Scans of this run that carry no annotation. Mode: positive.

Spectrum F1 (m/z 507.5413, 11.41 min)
# Top [over 50%]
203.0520 / 275.0981
# High [20 to 50%]
276.0605 / 277.1124 / 319.1211 / 345.1438 / 389.2102 / 403.1227
# Mid [5 to 20%]
195.0312 / 204.0247 / 223.0051 / 225.1515 / 234.1143 / 236.1062 / 253.0491 / 259.0894 / 267.1425 / 273.0640 / 278.1467 / 291.0882 / 293.1274 / 320.1942 / 359.1363 / 375.1654 / 390.1567 / 391.0430 / 447.2783 / 448.2053 / 463.2183 / 484.3019 / 488.2623 / 489.1418 / 490.7034
# Low [up to 5%]
292.0342 / 481.0858 / 498.9840

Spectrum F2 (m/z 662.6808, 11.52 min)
# Top [over 50%]
336.1094 / 549.2690
# High [20 to 50%]
449.2092
# Mid [5 to 20%]
218.0990 / 337.1410 / 338.1277 / 354.1349 / 450.2242 / 550.2551
# Low [up to 5%]
219.0190 / 236.1082 / 451.2498 / 467.2354 / 551.1545 / 551.3319

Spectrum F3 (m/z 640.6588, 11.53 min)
# Top [over 50%]
196.1168
# High [20 to 50%]
214.1081 / 427.2423 / 527.2618
# Mid [5 to 20%]
186.2014 / 197.1282 / 314.1993 / 399.1464 / 428.2463 / 528.2660 / 612.3636
# Low [up to 5%]
198.1474 / 215.1515 / 414.2991 / 444.6757 / 445.2321 / 529.1797 / 613.2538

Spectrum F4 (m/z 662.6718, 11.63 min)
# Top [over 50%]
336.1284 / 549.2525
# High [20 to 50%]
449.2284
# Mid [5 to 20%]
218.1228 / 337.1601 / 354.2014 / 450.2655 / 550.2556 / 551.2377
# Low [up to 5%]
236.1153 / 338.1614 / 350.0952 / 355.2268 / 467.2437

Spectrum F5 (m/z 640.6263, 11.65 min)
# Top [over 50%]
196.1059
# High [20 to 50%]
214.1055 / 427.1907 / 527.2603
# Mid [5 to 20%]
197.0988 / 215.0967 / 428.2552 / 528.2010 / 588.0383 / 612.2844 / 613.2720
# Low [up to 5%]
185.9497 / 249.1781 / 268.2022 / 314.1246 / 384.3635 / 387.3982 / 422.8982 / 445.0751 / 512.3660 / 528.3976 / 575.9376 / 578.1725 / 582.4283 / 594.0845 / 598.0844 / 603.0178 / 603.2291 / 611.5961 / 621.0325 / 621.9347 / 622.3005 / 623.3473 / 624.1514

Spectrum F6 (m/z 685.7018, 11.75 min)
# Top [over 50%]
640.3236 / 666.6422
# High [20 to 50%]
641.2967 / 667.6355 / 668.5529
# Mid [5 to 20%]
196.1189 / 214.1505 / 427.2103 / 492.9303 / 503.2746 / 527.2366 / 612.2972 / 621.2358 / 639.2293 / 639.8631 / 642.2527 / 648.5922 / 650.5817 / 666.0819 / 667.0196 / 667.3265 / 683.3899
# Low [up to 5%]
270.9615 / 282.2419 / 387.1732 / 448.9996 / 608.4319 / 613.3141 / 622.1061 / 632.5013 / 649.1082 / 659.1246 / 665.4117 / 669.2278 / 670.3100 / 675.9926

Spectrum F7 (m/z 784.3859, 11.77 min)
# Top [over 50%]
764.3657
# High [20 to 50%]
444.0719 / 765.3613
# Mid [5 to 20%]
262.1141 / 364.0695 / 445.1009 / 495.2048 / 502.1870 / 763.1812 / 766.5029 / 778.7020
# Low [up to 5%]
244.1251 / 327.2727 / 333.0844 / 365.2141 / 395.2528 / 497.1035 / 504.4064 / 580.3511 / 661.3977 / 670.5563 / 719.4111 / 721.0176 / 721.5353 / 724.1568 / 724.8500 / 733.1906 / 742.9438 / 748.1969 / 748.4948 / 749.3134 / 751.3000 / 753.2831 / 765.6386 / 767.3246 / 781.5554

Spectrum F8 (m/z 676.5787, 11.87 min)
# Top [over 50%]
336.1533 / 350.1970 / 549.2708 / 563.2800
# High [20 to 50%]
463.2733 / 564.2458
# Mid [5 to 20%]
218.0969 / 232.1066 / 337.1694 / 351.1569 / 354.1638 / 449.2352 / 464.2807 / 550.2528
# Low [up to 5%]
219.0436 / 236.1390 / 250.1432 / 338.1818 / 368.0943 / 450.2729 / 467.3204 / 477.2250 / 565.2321

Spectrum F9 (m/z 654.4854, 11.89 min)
# Top [over 50%]
196.1211 / 210.1183 / 214.1021 / 541.2557
# High [20 to 50%]
228.1124 / 441.2171 / 626.3335
# Mid [5 to 20%]
186.1278 / 197.0531 / 211.1108 / 215.1372 / 314.1797 / 328.1962 / 427.2570 / 527.2595 / 528.2318 / 542.2288 / 627.2798 / 648.8448
# Low [up to 5%]
200.1028 / 229.1213 / 282.1475 / 315.1273 / 323.2408 / 399.1723 / 413.2186 / 428.1995 / 442.2364 / 459.2179 / 526.3367 / 564.8031 / 573.8986 / 609.5619 / 635.0624 / 636.3380 / 649.3134

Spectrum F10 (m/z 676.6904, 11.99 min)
# Top [over 50%]
336.1361 / 350.1654 / 563.2485
# High [20 to 50%]
463.2385 / 549.2621 / 564.2940
# Mid [5 to 20%]
218.0941 / 232.1363 / 337.1483 / 351.1719 / 354.1402 / 449.2390 / 464.1995 / 550.2887 / 565.2745
# Low [up to 5%]
219.0489 / 236.1552 / 338.1434 / 368.2121 / 450.2823

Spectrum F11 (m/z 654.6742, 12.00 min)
# Top [over 50%]
196.1257 / 210.1153 / 214.1134
# High [20 to 50%]
228.0862 / 441.2137 / 527.2743 / 541.3053 / 626.3549
# Mid [5 to 20%]
186.1053 / 197.0947 / 200.0795 / 211.1535 / 215.1600 / 282.3030 / 427.2039 / 442.2363 / 528.3165 / 542.2186 / 627.3424
# Low [up to 5%]
212.0325 / 212.7720 / 268.1880 / 269.1469 / 314.1998 / 315.0599 / 346.2722 / 428.2078 / 445.0674 / 459.1194 / 540.8673 / 543.2069 / 591.2096 / 593.4623 / 636.2842

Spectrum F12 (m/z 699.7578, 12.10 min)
# Top [over 50%]
654.3405
# High [20 to 50%]
655.3085
# Mid [5 to 20%]
210.1853 / 656.3685
# Low [up to 5%]
196.0897 / 211.1411 / 214.1071 / 228.1234 / 427.3008 / 441.2667 / 527.2262 / 541.2907 / 626.2814 / 653.3466 / 682.5273

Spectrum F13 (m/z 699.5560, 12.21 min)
# Top [over 50%]
654.3297
# High [20 to 50%]
655.2772
# Mid [5 to 20%]
196.1307 / 210.1733 / 214.0903 / 441.2236 / 599.4283 / 653.0936 / 680.3347 / 681.3469 / 682.6060
# Low [up to 5%]
282.2722 / 427.2235 / 442.0992 / 463.1892 / 536.1073 / 541.1806 / 542.1757 / 556.0256 / 600.4877 / 626.3238 / 627.3923 / 634.4398 / 649.1973 / 653.6363 / 656.2807 / 656.9395 / 661.3145 / 664.5811 / 668.1712 / 669.1804 / 676.7073 / 678.6106 / 679.4098 / 679.8019 / 680.6500

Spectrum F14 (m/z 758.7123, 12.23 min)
# Top [over 50%]
588.2224 / 601.5051 / 738.5023 / 739.4207 / 741.2953
# High [20 to 50%]
230.9657 / 300.2524 / 505.1228 / 576.2809 / 631.3799 / 672.1472 / 673.4852 / 677.1217 / 686.5757 / 689.3248 / 695.3710 / 697.4566 / 698.9634 / 709.7974 / 710.1275 / 711.3939 / 712.2781 / 714.0473 / 715.3029 / 722.3539 / 724.0413 / 725.2066 / 734.1423 / 735.8404 / 737.4037 / 738.0927 / 739.0842 / 740.1877 / 740.4321 / 741.5298 / 756.5317

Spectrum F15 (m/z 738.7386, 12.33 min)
# Top [over 50%]
456.3557
# High [20 to 50%]
457.3584 / 474.3333 / 482.3435 / 483.3821
# Mid [5 to 20%]
236.1083 / 475.3463 / 500.3940 / 736.4673
# Low [up to 5%]
412.3879 / 440.3825 / 458.3753 / 464.2596 / 484.3704 / 502.3704 / 720.5269

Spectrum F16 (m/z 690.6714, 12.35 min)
# Top [over 50%]
350.1758 / 563.2589 / 577.2769
# High [20 to 50%]
336.1663 / 463.2666 / 564.2390
# Mid [5 to 20%]
218.1502 / 232.1339 / 337.1824 / 351.1511 / 368.1749 / 464.2198 / 477.2741 / 578.2724
# Low [up to 5%]
250.1118 / 352.1343 / 354.1975 / 478.2235 / 565.2946 / 579.2542 / 671.1921

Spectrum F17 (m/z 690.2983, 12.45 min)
# Top [over 50%]
336.1544 / 350.1774 / 563.2479 / 577.2584
# High [20 to 50%]
232.1336 / 463.2404 / 524.2582 / 524.7684
# Mid [5 to 20%]
218.1547 / 250.0854 / 313.2643 / 337.2058 / 351.1708 / 359.1976 / 359.6953 / 368.1822 / 464.2511 / 477.2490 / 523.2229 / 525.2722 / 525.8169 / 550.7252 / 564.2041 / 578.2947
# Low [up to 5%]
248.7724 / 306.1884 / 314.2289 / 360.2478 / 364.1839 / 478.2538 / 526.2363 / 527.6064 / 565.2478 / 579.3280 / 638.3972 / 652.3347

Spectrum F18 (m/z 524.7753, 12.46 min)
# Top [over 50%]
313.2716 / 359.2114 / 359.6723
# High [20 to 50%]
360.1757
# Mid [5 to 20%]
240.0721 / 241.0861 / 300.2414 / 314.2068 / 327.1966 / 332.2404 / 358.1383 / 358.7578 / 360.7003 / 361.1755 / 387.0996 / 444.1632 / 480.7724 / 481.1202
# Low [up to 5%]
281.0220 / 305.2104 / 312.6847 / 336.0534 / 347.3656 / 375.2093 / 405.1548 / 405.4330 / 407.0733 / 408.2091 / 453.9595 / 456.7091 / 463.1677 / 479.0661 / 479.2752 / 482.2108 / 483.2095 / 483.5584

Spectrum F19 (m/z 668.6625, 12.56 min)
# Top [over 50%]
210.1241
# High [20 to 50%]
196.1391 / 228.1477 / 541.3115
# Mid [5 to 20%]
200.1291 / 211.1993 / 214.0881 / 314.1302 / 441.2332 / 455.2690 / 542.2684 / 555.3021 / 640.3702
# Low [up to 5%]
197.0669 / 328.1161 / 413.2142 / 442.2342 / 459.2831 / 554.9317 / 556.2365 / 639.6760 / 641.4163 / 648.1757 / 649.4399

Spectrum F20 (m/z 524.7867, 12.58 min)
# Top [over 50%]
327.1562 / 479.3024 / 505.3203 / 507.2801
# High [20 to 50%]
283.1927 / 313.1918 / 329.0205 / 360.2051 / 409.1712 / 422.9690 / 444.0799 / 446.2027 / 451.1730 / 454.0714 / 471.9120 / 477.4109 / 478.9373 / 480.2093 / 480.3938 / 481.2940 / 491.3104 / 502.7758 / 504.3332 / 504.9069 / 506.3656 / 508.4235
# Mid [5 to 20%]
284.9958 / 357.2960 / 359.1106 / 364.1201 / 369.6780 / 385.2321 / 403.0841 / 505.8408 / 507.4268 / 514.0218

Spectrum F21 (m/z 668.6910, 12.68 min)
# Top [over 50%]
210.1284
# High [20 to 50%]
196.1070 / 228.1901 / 441.2170 / 541.2845 / 650.5909
# Mid [5 to 20%]
200.0900 / 211.1640 / 214.1024 / 442.2678 / 455.2615 / 505.1600 / 542.2748 / 555.2426 / 586.1889 / 619.3594 / 631.3480 / 633.4296 / 634.3463 / 640.2979 / 641.3672 / 648.2134 / 648.5336 / 648.9838 / 649.2641 / 649.5720 / 651.2691 / 652.7870 / 662.4968 / 663.3552 / 664.3808
# Low [up to 5%]
314.2109 / 328.2228 / 445.1829 / 580.3023 / 666.4766

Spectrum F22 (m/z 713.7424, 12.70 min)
# Top [over 50%]
668.3459
# Mid [5 to 20%]
210.1304 / 541.2176 / 669.3196 / 693.4174 / 695.3824 / 696.3698
# Low [up to 5%]
211.0820 / 214.0971 / 228.0641 / 455.3691 / 456.3815 / 459.3398 / 537.2094 / 542.3192 / 640.2079 / 640.4232 / 648.8619 / 652.2126 / 665.8655 / 666.9799 / 667.3408 / 668.9284 / 670.3604 / 672.0477 / 675.5923 / 677.2413 / 679.1195 / 681.2565 / 693.7710 / 694.1751 / 694.3991 / 711.4016

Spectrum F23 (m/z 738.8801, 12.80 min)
# Top [over 50%]
456.3573 / 474.3461 / 482.3833
# High [20 to 50%]
457.3563
# Mid [5 to 20%]
236.1470 / 475.3999 / 483.3299 / 500.3676 / 501.3820
# Low [up to 5%]
370.3493 / 438.4211 / 458.2712 / 484.3685 / 702.5184 / 720.4911 / 736.3878

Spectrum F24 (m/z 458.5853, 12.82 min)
# Top [over 50%]
366.4331
# High [20 to 50%]
212.2403 / 329.2181 / 330.2219 / 439.3127 / 441.3758
# Mid [5 to 20%]
146.9630 / 213.1571 / 235.2093 / 239.0846 / 261.1354 / 265.1928 / 273.1408 / 275.1861 / 316.1089 / 328.1951 / 328.6570 / 339.2333 / 345.1742 / 359.1800 / 367.3351 / 380.1469 / 395.3020 / 398.0269 / 401.1310 / 410.7722 / 411.2475 / 422.7414 / 423.4745 / 428.0855 / 429.1678 / 435.2878 / 437.1477 / 440.1807 / 448.7961 / 449.3097

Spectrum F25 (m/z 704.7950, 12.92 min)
# Top [over 50%]
350.1497 / 577.2606
# High [20 to 50%]
477.2521 / 578.2589
# Mid [5 to 20%]
232.1395 / 351.1858 / 364.1776 / 368.1668 / 478.2789 / 579.1909 / 591.3000 / 592.3154
# Low [up to 5%]
210.1763 / 233.1533 / 250.0633 / 352.1702 / 382.1337

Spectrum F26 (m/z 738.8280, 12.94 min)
# Top [over 50%]
456.3804 / 474.4068 / 482.3364
# High [20 to 50%]
457.3644 / 736.4551
# Mid [5 to 20%]
236.1340 / 475.3730 / 483.3414 / 500.3150
# Low [up to 5%]
237.0751 / 412.4329 / 438.4579 / 458.3477 / 484.3277 / 501.2421

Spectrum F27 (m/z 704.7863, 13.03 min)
# Top [over 50%]
350.1598 / 577.2880
# High [20 to 50%]
351.1498 / 477.2389 / 578.2758
# Mid [5 to 20%]
210.1346 / 232.1086 / 250.0470 / 368.1711 / 478.2357
# Low [up to 5%]
352.2091 / 369.1969 / 495.3265 / 579.2279 / 660.3542

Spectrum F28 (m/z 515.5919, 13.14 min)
# Top [over 50%]
395.3342
# High [20 to 50%]
396.3101 / 435.2539
# Mid [5 to 20%]
436.3439 / 491.6780 / 502.6780
# Low [up to 5%]
232.1467 / 241.3033 / 283.1155 / 317.0846 / 319.0217 / 335.1175 / 345.6782 / 347.0684 / 358.1155 / 375.1792 / 392.1113 / 397.2093 / 399.2405 / 412.9911 / 447.1159 / 456.3344 / 459.2405 / 474.0810 / 474.5707 / 475.9597 / 479.0843 / 479.3171 / 479.5191 / 496.1435 / 496.3990 / 497.2635 / 498.4323 / 499.3056 / 501.2237 / 506.2105

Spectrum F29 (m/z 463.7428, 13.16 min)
# Top [over 50%]
355.1827
# High [20 to 50%]
277.1050 / 279.1031
# Mid [5 to 20%]
136.0767 / 205.0079 / 221.0846 / 227.2092 / 234.1088 / 261.0215 / 265.2497 / 278.0155 / 323.2718 / 336.1065 / 337.1946 / 343.3032 / 347.0708 / 347.2510 / 356.2220 / 363.2673 / 377.1206 / 378.3563 / 391.2655 / 405.1956 / 411.1155 / 414.2043 / 416.9488 / 419.2284 / 427.2682 / 444.3141 / 445.2665 / 447.3718 / 453.1432 / 462.1497
# Low [up to 5%]
148.9987 / 436.8063 / 454.0539

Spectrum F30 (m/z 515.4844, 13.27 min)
# Top [over 50%]
256.2867 / 257.2152 / 283.3143 / 284.2352 / 395.3026 / 435.3322
# High [20 to 50%]
285.2867 / 436.2751 / 497.2848 / 507.2883
# Mid [5 to 20%]
195.0416 / 232.0752 / 275.1308 / 302.0267 / 311.1837 / 315.1285 / 321.1096 / 345.1300 / 376.3286 / 381.2684 / 411.4210 / 413.2082 / 437.2379 / 439.1686 / 455.2535 / 457.3281 / 469.2094 / 470.2080 / 471.1694 / 493.4518 / 496.3108 / 498.3308 / 502.7145 / 504.5238 / 506.2912 / 506.8607

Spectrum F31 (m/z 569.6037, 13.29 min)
# Top [over 50%]
491.1758
# High [20 to 50%]
287.1474
# Mid [5 to 20%]
238.8656 / 243.1393 / 286.0523 / 305.2095 / 313.1156 / 342.1157 / 371.1988 / 372.1217 / 391.1598 / 476.2406 / 489.2394 / 491.3095 / 492.3357 / 521.8940 / 540.8660 / 548.7075 / 550.1388 / 552.2781 / 552.4622 / 553.3459 / 561.2997
# Low [up to 5%]
300.9629 / 318.0645 / 326.3094 / 335.7101 / 359.0548 / 450.1802 / 494.1154 / 546.5238 / 549.7457 / 550.4118 / 550.9459 / 551.3046 / 551.8375

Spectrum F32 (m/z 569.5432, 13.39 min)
# Top [over 50%]
491.2620
# High [20 to 50%]
287.1495 / 388.2335 / 388.7041
# Mid [5 to 20%]
371.1854 / 383.1841 / 387.2360 / 387.7260 / 389.1873 / 389.7410 / 390.7092 / 397.3279 / 489.2633 / 501.6987 / 517.7249 / 532.3216 / 548.6790 / 550.3134 / 550.9563 / 551.3187 / 552.3041 / 553.3383
# Low [up to 5%]
284.3186 / 377.2903 / 391.2832 / 417.3039 / 488.2586 / 495.2664 / 520.8676 / 525.3663 / 529.1058 / 533.3488 / 534.3032 / 535.4156 / 551.8501 / 559.2979

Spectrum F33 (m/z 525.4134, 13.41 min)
# Top [over 50%]
270.2953 / 283.2813
# High [20 to 50%]
463.2670 / 464.2365
# Mid [5 to 20%]
256.2694 / 284.2594 / 297.1949 / 298.3305 / 327.1259 / 365.2444 / 403.2592 / 447.1945 / 479.2817 / 505.3531 / 506.1986
# Low [up to 5%]
210.9927 / 243.1628 / 347.1158 / 366.0376 / 366.3567 / 381.3295 / 404.1827 / 417.4763 / 437.0528 / 462.4814 / 465.0919 / 465.3320 / 471.3582 / 478.2366 / 480.4796 / 491.1507 / 496.3206 / 507.3280 / 508.2020 / 515.2426 / 517.1870

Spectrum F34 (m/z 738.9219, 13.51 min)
# Top [over 50%]
456.3471 / 474.3753
# High [20 to 50%]
457.3636 / 482.3210
# Mid [5 to 20%]
236.0986 / 475.3949 / 483.4056 / 500.3437
# Low [up to 5%]
237.1394 / 412.3873 / 458.3971 / 484.3940 / 501.3523 / 502.2827 / 675.5309 / 692.3243

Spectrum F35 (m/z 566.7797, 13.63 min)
# Top [over 50%]
341.3009 / 387.2039 / 387.6948
# High [20 to 50%]
388.2127
# Mid [5 to 20%]
342.3450 / 359.1518 / 386.2313 / 388.7125 / 389.1739 / 507.1992 / 508.1886 / 509.1823
# Low [up to 5%]
185.1471 / 254.2093 / 255.1304 / 267.1991 / 272.9910 / 279.1154 / 289.8658 / 313.8984 / 342.0328 / 361.1165 / 385.7080 / 415.0950 / 415.2609 / 416.0872 / 417.1267 / 433.2796 / 439.2720 / 470.0711 / 472.0843 / 489.1358 / 503.7100 / 509.3457 / 533.2087 / 538.3033

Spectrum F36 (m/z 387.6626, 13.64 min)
# Top [over 50%]
341.2947
# High [20 to 50%]
342.3182
# Mid [5 to 20%]
208.8387 / 240.9342 / 242.9648 / 247.0136 / 254.0959 / 255.1132 / 267.2729
# Low [up to 5%]
109.0829 / 111.0837 / 123.0573 / 137.1560 / 151.1560 / 166.9231 / 193.2392 / 204.9907 / 230.9866 / 232.9305 / 234.9452 / 249.0207 / 256.0749 / 300.1470 / 343.3724 / 345.8032 / 361.8276

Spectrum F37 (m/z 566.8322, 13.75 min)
# Top [over 50%]
511.3640 / 551.3540
# High [20 to 50%]
327.1921 / 547.4346 / 548.3004 / 549.4152
# Mid [5 to 20%]
284.2838 / 285.0016 / 313.2971 / 341.3318 / 342.2498 / 357.2998 / 377.2996 / 387.3130 / 387.7782 / 397.0777 / 463.2525 / 469.0435 / 507.3397 / 521.2440 / 523.3264 / 533.4148 / 544.8716 / 548.5372 / 550.4920 / 550.8857
# Low [up to 5%]
264.8645 / 297.2833 / 298.3629 / 313.0129 / 409.3345 / 470.9672 / 483.2574 / 510.2420 / 520.4170 / 522.2016

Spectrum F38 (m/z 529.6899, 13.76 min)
# Top [over 50%]
297.0533 / 349.1785 / 387.2418 / 441.0534 / 483.4036 / 486.2719 / 487.3595 / 488.0536 / 498.0844 / 510.9283 / 525.7220
# High [20 to 50%]
218.2091 / 239.9906 / 266.9592 / 295.9904 / 301.0844 / 319.3026 / 333.9905 / 337.2092 / 348.3376 / 369.1084 / 390.6780 / 404.0931 / 451.7717 / 465.3700 / 466.4283 / 468.3855 / 482.5527 / 485.2805 / 486.9115 / 493.2968 / 507.5234 / 509.8033 / 511.2873 / 512.3029 / 514.1807

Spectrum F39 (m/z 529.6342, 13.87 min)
# Top [over 50%]
270.2598 / 271.2741 / 272.3298 / 349.1328 / 483.3126 / 485.2887 / 508.1226 / 510.3991 / 511.2781
# High [20 to 50%]
230.1793 / 251.1724 / 264.1407 / 289.0909 / 303.0940 / 345.0847 / 429.2414 / 436.7405 / 437.2585 / 455.9617 / 465.3516 / 473.1541 / 473.3725 / 484.2673 / 486.1161 / 487.3774 / 489.3113 / 492.5622 / 495.8344 / 498.4944 / 502.1595 / 506.9907 / 509.5939 / 510.0179 / 512.3391 / 513.3270 / 518.7092

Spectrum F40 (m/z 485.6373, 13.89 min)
# Top [over 50%]
441.2087 / 467.3242
# High [20 to 50%]
255.0551 / 260.1785 / 275.2245 / 305.2007 / 311.2421 / 329.1246 / 394.4194 / 413.3516 / 439.2053 / 440.2552 / 445.2827 / 457.2352 / 466.3565
# Mid [5 to 20%]
238.0897 / 254.2094 / 256.0581 / 257.0509 / 283.1876 / 315.2484 / 319.1396 / 330.2748 / 351.9321 / 354.1777 / 385.1579 / 439.9941 / 443.2290 / 454.3968 / 463.1526 / 464.8514 / 465.6867 / 468.1301 / 468.9355 / 476.3560 / 483.3816

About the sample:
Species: Fungi
Acquired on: amaZon X
Preparation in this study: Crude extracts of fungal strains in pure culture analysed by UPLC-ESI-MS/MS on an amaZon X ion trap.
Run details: method: UPLC-ESI-MS/MS, amaZon X; material: crude extract of pure fungal culture; setting: root endosphere isolate
Study: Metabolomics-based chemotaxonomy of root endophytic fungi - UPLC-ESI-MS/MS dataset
